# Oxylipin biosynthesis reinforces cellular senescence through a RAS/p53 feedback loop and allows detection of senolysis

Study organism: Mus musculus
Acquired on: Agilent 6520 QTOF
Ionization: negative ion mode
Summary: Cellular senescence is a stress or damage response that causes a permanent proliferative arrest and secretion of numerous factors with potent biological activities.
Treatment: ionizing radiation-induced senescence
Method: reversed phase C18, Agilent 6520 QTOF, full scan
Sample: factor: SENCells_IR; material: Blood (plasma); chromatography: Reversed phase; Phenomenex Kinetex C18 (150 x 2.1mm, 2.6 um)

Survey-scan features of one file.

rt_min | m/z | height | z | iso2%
20.96 | 783.443 | 9.9e2 | - | -
20.96 | 841.563 | 8.7e2 | - | -
20.96 | 725.437 | 8.1e2 | - | -
20.96 | 343.209 | 8.0e2 | - | -
20.98 | 221.153 | 1.0e3 | - | -
20.98 | 84.011 | 9.6e2 | - | -
20.99 | 766.533 | 1.3e3 | - | -
20.99 | 487.287 | 1.2e3 | - | -
20.99 | 169.085 | 1.1e3 | - | -
20.99 | 125.094 | 1.0e3 | - | -
21.01 | 831.472 | 8.5e2 | - | -
21.03 | 677.404 | 1.3e3 | 1 | -
21.04 | 165.127 | 9.0e2 | - | -
21.06 | 815.546 | 1.7e3 | - | -
21.06 | 301.217 | 9.0e2 | - | -
21.08 | 693.400 | 1.8e3 | - | -
21.08 | 423.346 | 1.4e3 | - | -
21.09 | 179.107 | 8.1e2 | - | -
21.09 | 170.943 | 7.8e2 | - | -
21.11 | 775.587 | 1.6e3 | - | -
21.11 | 229.177 | 1.2e3 | - | -
21.11 | 801.451 | 9.9e2 | - | -
21.13 | 145.049 | 9.1e2 | - | -
21.14 | 211.134 | 1.0e3 | - | -
21.14 | 715.498 | 8.5e2 | - | -
21.16 | 423.341 | 1.8e3 | 1 | -
21.16 | 765.531 | 1.3e3 | - | -
21.16 | 785.430 | 1.3e3 | - | -
21.16 | 305.238 | 9.0e2 | - | -
21.16 | 829.523 | 8.5e2 | - | -
21.16 | 866.571 | 8.4e2 | - | -
21.19 | 741.528 | 1.5e3 | - | -
21.21 | 768.864 | 1.3e3 | - | -
21.21 | 677.391 | 1.2e3 | - | -
21.21 | 425.354 | 1.1e3 | - | -
21.21 | 679.323 | 9.1e2 | - | -
21.21 | 776.556 | 8.7e2 | - | -
21.23 | 677.408 | 1.1e3 | - | -
21.26 | 654.409 | 1.9e3 | - | -
21.26 | 765.525 | 1.6e3 | - | -
21.26 | 417.316 | 1.4e3 | - | -
21.26 | 775.557 | 1.2e3 | - | -
21.26 | 257.169 | 9.2e2 | - | -
21.26 | 781.437 | 7.6e2 | - | -
21.30 | 143.071 | 7.9e2 | - | -
21.31 | 815.558 | 1.7e3 | - | -
21.31 | 568.491 | 1.1e3 | - | -
21.31 | 533.294 | 1.1e3 | - | -
21.31 | 840.575 | 1.1e3 | - | -
21.31 | 901.503 | 8.5e2 | - | -
21.31 | 829.517 | 8.4e2 | - | -
21.31 | 471.287 | 8.3e2 | - | -
21.33 | 169.088 | 1.1e3 | - | -
21.33 | 221.154 | 9.7e2 | - | -
21.33 | 211.133 | 8.1e2 | - | -
21.33 | 184.177 | 7.6e2 | - | -
21.35 | 157.086 | 1.3e3 | - | -
21.35 | 715.499 | 9.9e2 | - | -
21.35 | 233.154 | 8.8e2 | - | -
21.35 | 93.034 | 7.8e2 | - | -
21.36 | 789.541 | 8.7e2 | - | -
21.38 | 741.524 | 1.3e3 | - | -
21.38 | 170.944 | 8.1e2 | - | -
21.40 | 155.104 | 1.1e3 | - | -
21.40 | 328.236 | 9.1e2 | - | -
21.40 | 137.094 | 8.5e2 | - | -
21.41 | 866.583 | 9.5e2 | - | -
21.41 | 775.535 | 8.9e2 | - | -
21.41 | 846.526 | 7.6e2 | - | -
21.45 | 171.097 | 1.0e3 | - | -
21.45 | 123.079 | 8.1e2 | - | -
21.45 | 151.076 | 7.8e2 | - | -
21.46 | 378.921 | 1.5e3 | - | -
21.48 | 281.247 | 2.1e3 | - | -
21.48 | 409.326 | 1.2e3 | - | -
21.48 | 101.003 | 9.0e2 | - | -
21.48 | 534.488 | 8.0e2 | - | -
21.50 | 816.554 | 2.1e3 | 1 | -
21.50 | 281.247 | 1.9e3 | - | -
21.50 | 774.537 | 1.4e3 | - | -
21.50 | 145.053 | 1.2e3 | - | -
21.50 | 131.069 | 8.6e2 | - | -
21.50 | 750.533 | 7.8e2 | - | -
21.51 | 840.579 | 1.1e3 | - | -
21.51 | 812.537 | 1.1e3 | - | -
21.51 | 622.464 | 1.1e3 | - | -
21.51 | 822.445 | 1.0e3 | - | -
21.51 | 983.020 | 7.8e2 | - | -
21.53 | 169.087 | 1.2e3 | - | -
21.55 | 556.001 | 8.9e2 | - | -
21.56 | 242.220 | 2.3e3 | - | -
21.56 | 648.479 | 1.2e3 | - | -
21.56 | 297.238 | 9.8e2 | - | -
21.56 | 836.541 | 9.3e2 | - | -
21.56 | 866.577 | 8.8e2 | - | -
21.56 | 883.503 | 8.5e2 | - | -
21.56 | 813.534 | 8.2e2 | - | -
21.56 | 855.521 | 7.8e2 | - | -
21.56 | 385.241 | 7.7e2 | - | -
21.58 | 792.545 | 8.5e2 | - | -
